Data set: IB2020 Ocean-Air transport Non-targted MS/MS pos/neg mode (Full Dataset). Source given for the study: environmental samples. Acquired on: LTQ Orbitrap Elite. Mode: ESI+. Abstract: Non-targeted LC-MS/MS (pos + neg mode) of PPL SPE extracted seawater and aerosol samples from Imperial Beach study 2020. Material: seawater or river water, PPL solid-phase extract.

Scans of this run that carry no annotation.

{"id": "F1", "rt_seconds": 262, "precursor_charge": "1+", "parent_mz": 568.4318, "masses": [114.0908, 209.1636, 210.1669, 211.1698, 226.1908, 227.1930, 228.1586, 229.1620, 230.1648, 322.2456, 323.2501, 324.2534, 341.2420, 342.2401, 343.2482, 435.3296, 436.3326, 437.3354, 454.3471, 455.3464, 548.4099, 550.4191, 568.4293], "heights": [2, 6, 5, 2, 1, 1, 1, 2, 1, 4, 9, 6, 1, 2, 2, 2, 4, 11, 2, 5, 2, 39, 100]}

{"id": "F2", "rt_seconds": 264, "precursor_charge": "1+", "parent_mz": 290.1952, "masses": [70.0646, 88.0750, 89.0782, 106.0855, 114.0906, 125.0955, 203.1261, 218.0554, 229.1423, 230.1457, 240.1579, 258.1686, 272.1842, 290.1912], "heights": [4, 100, 3, 20, 2, 3, 2, 3, 68, 5, 2, 3, 4, 57]}

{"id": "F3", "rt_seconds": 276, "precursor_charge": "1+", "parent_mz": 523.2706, "masses": [505.1605, 523.2702], "heights": [1, 100]}

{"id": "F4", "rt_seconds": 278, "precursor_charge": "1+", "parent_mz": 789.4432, "masses": [789.4395, 789.5638, 789.6196], "heights": [100, 4, 4]}

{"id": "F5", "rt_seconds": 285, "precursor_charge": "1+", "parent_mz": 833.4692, "masses": [449.1926, 833.4648], "heights": [1, 100]}

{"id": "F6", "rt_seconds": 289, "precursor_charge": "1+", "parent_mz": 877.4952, "masses": [877.4911, 877.6354, 877.7042], "heights": [100, 4, 4]}

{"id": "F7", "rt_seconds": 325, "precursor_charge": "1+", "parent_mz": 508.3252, "masses": [110.0956, 416.3111, 434.3238, 472.3038, 490.3129, 508.3267], "heights": [9, 2, 17, 12, 82, 100]}

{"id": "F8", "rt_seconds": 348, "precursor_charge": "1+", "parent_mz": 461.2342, "masses": [313.2445, 349.2218, 415.1718, 417.1850, 425.1914, 429.1515, 443.1613, 443.2064, 461.2318], "heights": [1, 1, 1, 1, 1, 1, 1, 1, 100]}

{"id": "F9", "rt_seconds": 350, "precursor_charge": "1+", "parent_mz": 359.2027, "masses": [229.1811, 256.2049, 359.2020], "heights": [2, 3, 100]}

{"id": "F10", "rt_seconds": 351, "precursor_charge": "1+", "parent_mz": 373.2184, "masses": [373.1729, 373.2172], "heights": [4, 100]}

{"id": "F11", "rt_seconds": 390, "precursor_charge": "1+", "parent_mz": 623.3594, "masses": [65.0423, 72.0705, 85.9265, 93.8705, 95.0484, 147.0786, 163.1091, 207.9960, 219.0616, 229.0840, 288.1177, 313.1541, 333.1508, 337.7759, 457.1627, 611.7956, 623.3610], "heights": [4, 4, 4, 4, 5, 4, 4, 3, 4, 4, 4, 4, 5, 4, 4, 4, 100]}

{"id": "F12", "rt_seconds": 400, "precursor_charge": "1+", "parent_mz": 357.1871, "masses": [121.1000, 201.0896, 223.1096, 237.1254, 241.1204, 251.1046, 251.1409, 254.2097, 255.0998, 255.1358, 257.1155, 265.1202, 265.1569, 269.1150, 269.1521, 279.1363, 283.1318, 283.1682, 293.1518, 293.1868, 295.1664, 297.1096, 297.1460, 297.1815, 311.1254, 311.1615, 311.1988, 321.1457, 321.1817, 325.1068, 325.1429, 329.1746, 339.1215, 339.1563, 339.1851, 357.1888], "heights": [1, 1, 1, 1, 1, 1, 1, 1, 1, 1, 1, 1, 1, 1, 2, 1, 3, 2, 2, 1, 1, 2, 4, 2, 1, 5, 3, 1, 2, 1, 1, 2, 2, 4, 4, 100]}

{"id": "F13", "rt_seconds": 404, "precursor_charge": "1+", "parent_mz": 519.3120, "masses": [95.0847, 107.0843, 109.1003, 121.1002, 135.0793, 139.0737, 147.1160, 149.0945, 151.0740, 161.0949, 165.0892, 171.1150, 177.0889, 181.0843, 189.0899, 193.0836, 203.1057, 205.0829, 207.1001, 213.0887, 213.1250, 215.1049, 217.0825, 219.0990, 231.1356, 233.1150, 237.1085, 313.1384, 327.1207, 419.2119, 447.2477, 475.2244, 487.1892, 501.2405, 501.3247, 519.3049], "heights": [2, 2, 1, 2, 2, 2, 2, 2, 2, 2, 2, 1, 2, 3, 2, 2, 2, 2, 2, 2, 2, 2, 1, 2, 2, 2, 1, 1, 2, 2, 2, 2, 2, 3, 2, 100]}

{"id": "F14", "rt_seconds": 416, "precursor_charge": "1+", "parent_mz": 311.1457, "masses": [183.0993, 205.1209, 219.0998, 223.1104, 237.1096, 237.1293, 251.1077, 251.1448, 265.1215, 265.1585, 269.1522, 283.1307, 283.1666, 293.1512, 311.1439], "heights": [1, 1, 1, 1, 1, 1, 1, 1, 1, 1, 1, 1, 1, 1, 100]}

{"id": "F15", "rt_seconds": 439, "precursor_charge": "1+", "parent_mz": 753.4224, "masses": [753.4200], "heights": [100]}

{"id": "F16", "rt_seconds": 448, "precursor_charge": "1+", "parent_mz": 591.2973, "masses": [71.8832, 89.0593, 107.0847, 141.8318, 185.0149, 201.9017, 219.1366, 221.0801, 239.0884, 342.2635, 459.1504, 503.3491, 591.2990], "heights": [3, 10, 3, 3, 3, 3, 4, 4, 3, 4, 3, 3, 100]}

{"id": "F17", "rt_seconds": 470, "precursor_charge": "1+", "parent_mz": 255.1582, "masses": [57.0694, 125.0224, 143.0330, 153.0897, 157.1002, 167.1421, 171.1154, 181.0848, 185.0944, 195.1004, 195.1156, 199.0951, 209.1315, 209.1520, 211.1472, 212.0252, 213.0903, 213.1268, 227.1059, 227.1417, 227.1772, 236.0239, 237.0894, 237.1259, 237.1466, 237.1665], "heights": [4, 2, 8, 3, 2, 3, 3, 46, 3, 3, 5, 100, 5, 4, 3, 2, 4, 4, 3, 6, 3, 2, 2, 4, 8, 3]}

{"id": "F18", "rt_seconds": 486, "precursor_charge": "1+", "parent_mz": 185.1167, "masses": [125.0953, 143.0846, 157.1001, 161.0379, 170.1081], "heights": [33, 37, 100, 29, 34]}

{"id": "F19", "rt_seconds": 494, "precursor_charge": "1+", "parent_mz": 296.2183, "masses": [264.1597, 264.1916, 296.2175], "heights": [1, 2, 100]}

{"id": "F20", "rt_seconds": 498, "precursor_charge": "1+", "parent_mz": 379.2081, "masses": [121.1001, 125.0948, 147.1157, 151.1110, 165.0896, 175.1107, 177.0891, 179.1058, 187.1097, 189.0898, 189.1263, 196.0697, 199.1101, 201.1264, 203.1051, 213.1264, 217.1204, 221.0775, 241.1207, 263.2542, 269.1513, 277.1426, 283.1672, 287.1250, 287.1628, 301.1409, 301.1778, 319.1524, 319.1877, 321.1659, 329.1711, 343.1480, 343.1862, 347.1849, 361.1994, 379.2099], "heights": [2, 2, 2, 2, 2, 2, 2, 2, 2, 2, 2, 2, 2, 2, 2, 2, 2, 2, 2, 2, 2, 3, 3, 2, 2, 2, 3, 2, 3, 3, 3, 2, 2, 4, 3, 100]}

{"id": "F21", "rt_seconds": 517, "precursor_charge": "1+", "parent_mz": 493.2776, "masses": [67.0537, 79.0533, 83.0481, 85.0277, 91.0382, 93.0691, 95.0849, 97.0276, 99.0429, 105.0686, 107.0842, 109.0999, 113.0585, 119.0847, 121.0999, 123.0791, 127.0379, 131.0844, 133.0997, 135.0792, 135.1155, 145.0995, 147.1152, 159.1155, 161.1309, 163.1106, 171.1151, 179.1048, 184.0714, 185.1301, 187.1115, 189.0879, 331.2235, 449.2187, 475.3557, 479.9947], "heights": [37, 56, 45, 100, 50, 94, 95, 49, 39, 56, 66, 64, 41, 93, 70, 39, 44, 81, 89, 49, 53, 50, 89, 60, 49, 50, 65, 43, 49, 42, 42, 44, 73, 45, 82, 37]}

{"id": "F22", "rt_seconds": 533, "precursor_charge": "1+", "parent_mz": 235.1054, "masses": [111.0529, 151.0382, 152.0415, 235.1049], "heights": [18, 48, 2, 100]}

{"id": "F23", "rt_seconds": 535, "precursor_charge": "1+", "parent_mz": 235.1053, "masses": [111.0529, 151.0381, 152.0415, 235.1049], "heights": [16, 44, 1, 100]}

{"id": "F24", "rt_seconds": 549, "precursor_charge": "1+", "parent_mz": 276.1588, "masses": [275.0799, 275.9983, 276.0922, 276.1579, 276.1964, 276.2640], "heights": [5, 21, 69, 100, 3, 3]}

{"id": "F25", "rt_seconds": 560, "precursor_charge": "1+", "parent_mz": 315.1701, "masses": [114.9603, 116.9728, 147.0795, 153.1014, 154.1075, 170.0846, 181.0864, 186.1640, 187.1107, 213.1260, 227.1413, 241.1570, 247.1678, 251.0561, 255.1334, 255.1719, 269.1876, 283.1123, 283.1462, 283.1682, 297.1015, 297.1468, 297.1821, 315.1678], "heights": [2, 1, 2, 3, 34, 59, 2, 3, 1, 1, 1, 1, 2, 2, 1, 2, 2, 4, 3, 2, 2, 1, 3, 100]}

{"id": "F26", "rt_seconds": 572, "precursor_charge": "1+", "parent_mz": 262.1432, "masses": [242.0712, 262.1422], "heights": [1, 100]}

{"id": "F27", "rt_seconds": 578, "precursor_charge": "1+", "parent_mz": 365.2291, "masses": [57.0692, 64.0950, 81.0689, 95.0845, 107.0846, 109.1003, 115.0850, 119.0844, 121.1001, 123.0793, 123.1154, 133.1007, 135.0791, 139.0743, 145.1006, 147.0798, 149.0586, 149.0952, 155.0089, 157.1003, 161.0949, 181.0844, 185.0952, 189.0888, 189.1263, 203.1056, 223.1106, 269.1516, 277.1779, 305.2089, 307.1696, 309.1456, 323.1953, 329.2054, 347.1954, 365.2296], "heights": [1, 1, 2, 2, 1, 2, 1, 2, 3, 1, 1, 1, 1, 1, 1, 1, 1, 2, 3, 1, 2, 1, 3, 2, 2, 2, 1, 2, 1, 2, 1, 2, 1, 2, 2, 100]}

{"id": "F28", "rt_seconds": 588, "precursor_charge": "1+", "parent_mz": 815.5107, "masses": [161.0821, 184.0734, 445.3623, 774.7200, 815.5071], "heights": [1, 1, 1, 1, 100]}

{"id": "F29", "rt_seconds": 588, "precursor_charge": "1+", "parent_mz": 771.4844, "masses": [184.0721, 771.4812], "heights": [4, 100]}

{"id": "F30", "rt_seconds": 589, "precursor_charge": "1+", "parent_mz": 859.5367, "masses": [61.8900, 62.9629, 73.8846, 89.8621, 96.9732, 106.0263, 171.2168, 184.0722, 212.8038, 283.2332, 362.2350, 377.9182, 394.8286, 430.3970, 432.9478, 451.1122, 470.7490, 482.2046, 502.0881, 577.5006, 679.9984, 688.4456, 731.3414, 859.5341], "heights": [3, 3, 3, 3, 3, 3, 3, 6, 3, 3, 3, 3, 3, 4, 3, 3, 4, 3, 3, 3, 3, 4, 3, 100]}

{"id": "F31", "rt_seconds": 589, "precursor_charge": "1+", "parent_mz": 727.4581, "masses": [727.4551, 727.5638, 727.6157], "heights": [100, 3, 4]}

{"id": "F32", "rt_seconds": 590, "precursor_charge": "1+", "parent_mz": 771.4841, "masses": [86.0957, 184.0720, 771.4808], "heights": [1, 18, 100]}

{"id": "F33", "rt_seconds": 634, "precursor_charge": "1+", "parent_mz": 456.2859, "masses": [98.0956, 138.1269, 156.1373, 398.2423, 456.2833], "heights": [13, 4, 100, 2, 15]}

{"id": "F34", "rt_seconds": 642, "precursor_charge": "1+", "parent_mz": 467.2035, "masses": [198.9635, 224.9428, 242.9531, 311.0880, 312.0909, 355.0775, 356.0807, 467.2018], "heights": [40, 2, 31, 52, 6, 100, 13, 98]}

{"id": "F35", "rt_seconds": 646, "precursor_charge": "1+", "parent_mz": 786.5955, "masses": [50.0256, 68.0678, 85.1007, 89.0051, 95.0155, 147.1159, 171.0136, 184.0730, 187.1823, 199.0333, 199.1535, 236.1924, 241.2523, 261.0162, 303.1302, 311.3863, 319.9090, 352.7178, 366.7397, 370.3797, 415.1327, 497.8365, 524.3637, 542.3745, 580.4325, 598.4380, 616.1367, 628.4457, 718.4069, 745.6865, 786.5927], "heights": [1, 1, 1, 1, 1, 1, 1, 1, 1, 1, 1, 1, 1, 1, 1, 1, 1, 1, 1, 1, 1, 1, 1, 2, 1, 1, 1, 1, 1, 1, 100]}

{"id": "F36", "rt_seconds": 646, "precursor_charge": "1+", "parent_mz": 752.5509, "masses": [71.0492, 100.8983, 119.0007, 139.9106, 177.0199, 184.0722, 184.8436, 227.1987, 241.9824, 313.2893, 329.1175, 331.3006, 384.3082, 412.2574, 425.9222, 497.8404, 720.9987], "heights": [3, 4, 4, 3, 7, 100, 3, 11, 3, 4, 4, 21, 4, 3, 4, 3, 3]}

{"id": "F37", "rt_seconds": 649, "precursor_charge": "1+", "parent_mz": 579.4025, "masses": [81.0691, 93.0690, 95.0847, 107.0845, 109.1004, 119.0847, 121.1003, 129.0537, 131.0846, 133.1002, 135.1159, 145.1001, 147.1159, 159.1157, 161.1313, 171.1158, 173.1313, 185.1309, 187.1469, 189.1626, 201.1625, 211.1470, 213.1624, 215.1781, 227.1786, 229.1575, 229.1932, 231.1726, 239.1780, 255.1729, 257.1884, 305.2070, 327.0761, 469.3437, 487.3536, 579.4019], "heights": [16, 15, 17, 13, 15, 17, 20, 21, 13, 22, 15, 15, 22, 20, 16, 12, 21, 12, 15, 13, 12, 15, 26, 24, 13, 16, 16, 18, 16, 11, 23, 13, 21, 11, 33, 100]}

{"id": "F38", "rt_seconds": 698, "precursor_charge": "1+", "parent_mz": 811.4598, "masses": [131.9296, 166.8238, 264.0818, 269.1435, 270.9846, 273.1793, 284.7559, 294.0159, 301.2110, 311.2569, 312.2611, 325.2313, 329.0258, 368.2577, 375.2472, 440.7559, 450.2034, 483.2531, 555.2166, 556.2135, 583.2468, 585.4431, 652.6071, 811.4513], "heights": [3, 3, 3, 3, 15, 6, 3, 3, 7, 3, 3, 6, 8, 3, 11, 3, 3, 6, 83, 3, 80, 47, 3, 100]}

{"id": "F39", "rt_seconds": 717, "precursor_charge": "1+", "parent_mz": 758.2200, "masses": [60.0899, 65.9546, 82.9706, 91.0561, 94.1283, 149.0437, 167.0541, 216.9515, 221.0832, 225.0035, 225.0421, 239.0932, 265.1637, 281.0511, 285.0099, 299.0594, 329.1273, 330.1476, 341.0177, 344.9745, 355.0662, 359.0256, 401.0224, 415.0349, 441.1755, 539.0941, 540.5831, 586.7618, 732.9953], "heights": [3, 3, 6, 14, 4, 20, 36, 6, 7, 4, 16, 33, 4, 14, 7, 100, 4, 4, 11, 16, 22, 59, 4, 20, 4, 4, 4, 4, 4]}

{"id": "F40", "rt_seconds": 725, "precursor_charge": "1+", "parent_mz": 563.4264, "masses": [306.2050, 311.1447, 312.1475, 563.4249], "heights": [1, 13, 2, 100]}
